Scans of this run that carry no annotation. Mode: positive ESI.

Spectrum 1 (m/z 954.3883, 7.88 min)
W below 5%: 87.0380 147.0476 165.0555 165.0796 193.1232 233.1189 234.1151 249.1538 251.1313 299.0652 463.2289 469.2818 471.2106 951.6035 951.6473 952.4616 952.6328
M 5-25%: 89.0607 119.0519 133.0847 159.1017 207.1035 949.9784 950.4641 950.9724 951.4711 951.9758
S above 25% of base peak: 954.3903

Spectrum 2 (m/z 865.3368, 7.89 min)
W below 5%: 89.0608 117.0761 119.0519 133.0860 134.0894 145.0713 147.0479 148.0483 163.0795 165.0686 167.0588 177.1129 207.1038 208.1075 251.1333 252.1340 299.0632 300.0589 339.1831 359.0304 381.2308 382.2353 413.3424 640.6676 862.5571 863.5663 863.5812
S above 25% of base peak: 865.3365

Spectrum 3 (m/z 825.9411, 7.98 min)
M 5-25%: 115.0744 145.0678 159.1005 167.0565 191.0708 208.1048 223.0634 233.1194 252.1313 253.1299 277.1505 283.1781 295.1518 299.0631 339.1758 355.0737 429.0889 430.0877
S above 25% of base peak: 89.0607 119.0525 133.0857 147.0468 163.0792 177.1111 189.0943 207.1039 251.1289 359.0229

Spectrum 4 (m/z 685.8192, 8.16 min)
W below 5%: 89.0609 119.0527 145.0689 147.0468 149.0445 163.0793 167.0556 177.1117 207.1037 225.0403 227.1278 239.0949 251.1298 483.3690
M 5-25%: 133.0862
S above 25% of base peak: 685.8187

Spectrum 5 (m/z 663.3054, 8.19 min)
W below 5%: 125.0974 163.0792 189.1078 211.0933 227.1272 239.0941 313.2712 369.2272 387.2368 455.3732 477.3544 483.3649 505.3495 607.3917 625.4655 661.4540
M 5-25%: 89.0599 119.0530 133.0871 147.0475 167.0561 207.1052 409.2179 495.2634
S above 25% of base peak: 663.3040

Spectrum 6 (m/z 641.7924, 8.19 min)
W below 5%: 89.0600 119.0532 125.0967 133.0857 147.0472 149.0453 163.0785 167.0556 177.1121 189.1120 207.1044 225.0415 227.1278 239.0950 313.2714 369.2268 387.2377 455.3731 483.3681 625.4650
S above 25% of base peak: 641.7915

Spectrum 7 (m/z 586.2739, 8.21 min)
M 5-25%: 149.0982 263.1610 361.0320 583.4859
S above 25% of base peak: 75.0296 89.0600 119.0525 133.0871 147.0478 148.0514 163.0780 167.0531 177.1123 207.1038 223.0635 225.0427 233.1162 239.0937 251.1250 299.0646 333.1671 355.0678 359.0291 377.3040 471.3223 583.4202

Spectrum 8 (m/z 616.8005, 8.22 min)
M 5-25%: 121.0490 145.0685 149.0447 177.1126 195.0490 208.1074 240.0962 299.0601 355.0718 359.0269 429.0869
S above 25% of base peak: 89.0606 119.0522 133.0862 147.0471 163.0787 167.0552 207.1040 225.0431 239.0941 251.1299

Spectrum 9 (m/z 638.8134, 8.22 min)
S above 25% of base peak: 89.0596 93.0682 107.0871 115.0755 119.0523 121.0318 133.0875 135.0827 145.0706 147.0469 149.0437 149.0955 163.0781 165.0720 167.0554 173.1147 189.0945 195.0488 207.1031 225.0395 233.1152 251.1301 255.2330 299.0596 309.2801 356.0666 359.0272 467.1044

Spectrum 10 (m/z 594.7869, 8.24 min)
M 5-25%: 134.0869 165.0573 168.0546 177.1118 225.0420
S above 25% of base peak: 89.0609 119.0520 133.0860 147.0488 149.0445 163.0782 167.0565 189.0930 207.1046 239.0931 251.1287 359.0297 397.3816

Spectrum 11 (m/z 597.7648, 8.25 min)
W below 5%: 120.0526 147.1181 164.0807 177.1136 195.0578 225.0437 252.1322 595.4117
M 5-25%: 89.0618 119.0540 133.0872 147.0465 163.0773 167.0540 207.1045 239.0964 291.1554 349.1851
S above 25% of base peak: 597.7626

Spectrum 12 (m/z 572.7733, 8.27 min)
S above 25% of base peak: 75.0277 111.0488 118.0972 119.0493 129.0730 155.0235 165.0566 167.0587 169.1005 170.1119 175.1223 195.1016 207.1040 224.0655 251.1338 263.1632 265.1032 266.8565 267.2893 299.0531 317.1721 325.0113 359.0349 413.2636 571.2567

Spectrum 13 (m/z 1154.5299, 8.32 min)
M 5-25%: 131.0693 145.0668 149.0441 159.1034 189.0911 191.0732 205.1246 233.1207 235.1280 239.0932 249.1541 339.1831 489.3558 492.3682 559.3062 601.3634 1154.5215
S above 25% of base peak: 89.0615 119.0525 133.0855 147.0481 163.0784 177.1122 207.1042 221.1391 251.1332 355.0713 491.3691

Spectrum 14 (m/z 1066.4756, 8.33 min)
M 5-25%: 115.0756 145.0680 159.1015 164.0802 167.0556 189.0938 191.0735 221.1382 233.1207 239.0950 252.1337 295.1563 299.0616 339.1817 355.0700 356.0698 471.2624 514.3105
S above 25% of base peak: 89.0603 119.0527 133.0861 147.0473 163.0785 177.1118 207.1046 251.1310 513.3083 1066.4768

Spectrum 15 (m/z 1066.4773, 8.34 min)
M 5-25%: 115.0751 145.0680 159.1009 165.0587 167.0548 175.0951 187.1151 191.0734 208.1067 221.1400 233.1203 252.1325 295.1577 299.0625 355.0695 471.2598 514.3107
S above 25% of base peak: 89.0606 119.0525 133.0859 147.0474 163.0792 177.1122 189.0943 207.1045 251.1308 513.3070 1066.4756

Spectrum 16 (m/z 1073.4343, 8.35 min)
W below 5%: 115.0761 131.0710 134.0874 145.0677 175.0947 221.1372 299.0602 589.4116 686.4436 1069.5863 1071.1144 1071.2776
M 5-25%: 89.0611 119.0543 133.0859 147.0472 159.1018 163.0792 167.0582 177.1117 189.0965 207.1040 233.1193 251.1299 413.2633 685.4300
S above 25% of base peak: 1071.4305 1073.4352

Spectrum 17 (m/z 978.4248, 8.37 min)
M 5-25%: 115.0752 145.0678 148.0491 159.1007 165.0575 167.0562 189.0951 191.0724 208.1054 221.1387 233.1200 239.0952 295.1567 299.0632 355.0699 356.0697 383.2083 426.2589 978.4232
S above 25% of base peak: 89.0609 119.0525 133.0863 147.0479 163.0786 177.1120 207.1043 251.1306 425.2560

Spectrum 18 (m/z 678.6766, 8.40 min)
M 5-25%: 119.0519 134.0900 144.0778 147.0488 166.0905 167.0557 178.1162 188.1034 207.1044 210.1165 225.0428 239.1486 243.1228 283.1750 299.0630 355.0713 419.2251 479.2488 495.2633 551.3216 567.2956 569.3137 607.3884 663.4533
S above 25% of base peak: 89.0599 133.0858 177.1116 221.1375

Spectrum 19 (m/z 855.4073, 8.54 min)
W below 5%: 115.0737 145.0658 159.1010 163.0786 167.0564 189.0928 221.1381 231.1410 233.1198 239.0956 299.0614
M 5-25%: 89.0609 119.0520 133.0866 144.0774 147.0470 177.1112 207.1046 251.1295
S above 25% of base peak: 855.4069

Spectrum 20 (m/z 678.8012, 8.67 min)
W below 5%: 89.0605 119.0529 133.0854 145.0682 147.0466 149.0445 163.0780 167.0554 177.1113 189.0922 207.1045 225.0411 239.0941 299.0610
S above 25% of base peak: 678.8003

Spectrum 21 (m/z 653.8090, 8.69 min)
M 5-25%: 120.0527 145.0673 165.0581 189.0929 191.0716 208.1051 225.0422 281.0506 359.0253 415.0343
S above 25% of base peak: 89.0600 119.0520 133.0857 147.0471 149.0451 163.0781 167.0555 177.1121 207.1042 239.0937 251.1289 299.0601

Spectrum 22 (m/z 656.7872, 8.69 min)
W below 5%: 89.0605 119.0525 133.0861 147.0471 149.0437 163.0780 168.0560 177.1118 207.1048 221.0827 225.0436 239.0938 240.0946 299.0615
M 5-25%: 167.0543
S above 25% of base peak: 656.7862

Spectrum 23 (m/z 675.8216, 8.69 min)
M 5-25%: 148.0488 169.0508 177.0407 300.0580 347.2150 391.2646 672.2725
S above 25% of base peak: 89.0609 119.0524 133.0856 145.0689 147.0458 149.0442 163.0778 167.0533 177.1127 207.1063 208.1084 221.0835 239.0926 299.0569 359.0284 672.7699 673.4768

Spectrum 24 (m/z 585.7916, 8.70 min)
M 5-25%: 120.0522 123.0299 195.1387 263.1588 277.1358 305.1702
S above 25% of base peak: 89.0589 119.0518 131.0747 133.0861 145.0656 147.0467 147.0770 149.0445 163.0796 166.0609 167.0561 177.1100 196.0551 207.1071 225.0475 239.0974 240.0965 251.1337 299.0640 300.0656

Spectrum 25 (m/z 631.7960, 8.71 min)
M 5-25%: 77.0060 145.0683 149.0457 211.0947 225.0444 251.1316 300.0610 347.2195 355.0727 359.0232
S above 25% of base peak: 89.0606 119.0525 133.0853 147.0470 163.0771 167.0554 207.1040 239.0948 299.0600

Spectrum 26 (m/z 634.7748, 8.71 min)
W below 5%: 89.0590 133.0850 149.0452 163.0797 165.0540 173.1536 189.0932 211.0932 225.0433 239.0951 299.0612 321.1946 347.2195
M 5-25%: 119.0527 147.0466 167.0542 207.1040
S above 25% of base peak: 634.7735

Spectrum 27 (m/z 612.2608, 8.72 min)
W below 5%: 77.0051 89.0594 119.0524 133.0859 145.0676 147.0471 149.0451 163.0763 168.0569 207.1050 225.0421 239.0929 299.0620 609.5085 610.5117
M 5-25%: 167.0549
S above 25% of base peak: 612.2599

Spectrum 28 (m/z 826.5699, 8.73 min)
M 5-25%: 83.0524 108.8896 119.0492 133.0901 151.1101 177.1134 228.2058 250.0728 275.1968 283.1860 291.1535 299.0575 325.2808 349.2681 513.3482 518.2781 535.3635 541.2870 684.5248 689.4940 823.0748 823.3977 823.5308 823.5677 823.7487 824.4255 824.5744
S above 25% of base peak: 227.2001

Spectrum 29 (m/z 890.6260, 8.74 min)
W below 5%: 133.0849 229.2066 230.2124 237.1161 255.2291 307.2628 455.3112 456.2705 473.3618 475.3722 886.6676 887.6142 887.6591 888.5433 888.6055
M 5-25%: 227.1995 228.2043
S above 25% of base peak: 890.6249

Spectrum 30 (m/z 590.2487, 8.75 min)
M 5-25%: 109.1016 119.0533 133.0837 163.0747 167.0671 191.0789 239.0984 263.1638 275.1737 305.1743 308.1926 318.1730 333.2091 334.2091 405.3189 587.4061 587.4163 587.5446 588.4086 588.4741 588.5490
S above 25% of base peak: 307.1871 590.2466

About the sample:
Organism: Homo sapiens
MS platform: maXis
Study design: Skin swab metabolomics from transplant recipients on immunosuppressant therapy. Swabs were taken from face, hand and axilla at two visits (clinic ). The design supports comparing body sites within the same subjects.
Preparation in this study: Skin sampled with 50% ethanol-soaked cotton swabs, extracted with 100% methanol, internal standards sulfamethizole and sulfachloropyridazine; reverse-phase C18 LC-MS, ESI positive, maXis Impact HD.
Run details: side: Right; method: reverse phase C18, ESI positive, maXis Impact HD; extract: methanol 100%; treatment: immunosuppressant therapy after organ transplant; time: clinic visit; material: hand skin swab; clinical group: transplant recipients, chronic illness
Dataset: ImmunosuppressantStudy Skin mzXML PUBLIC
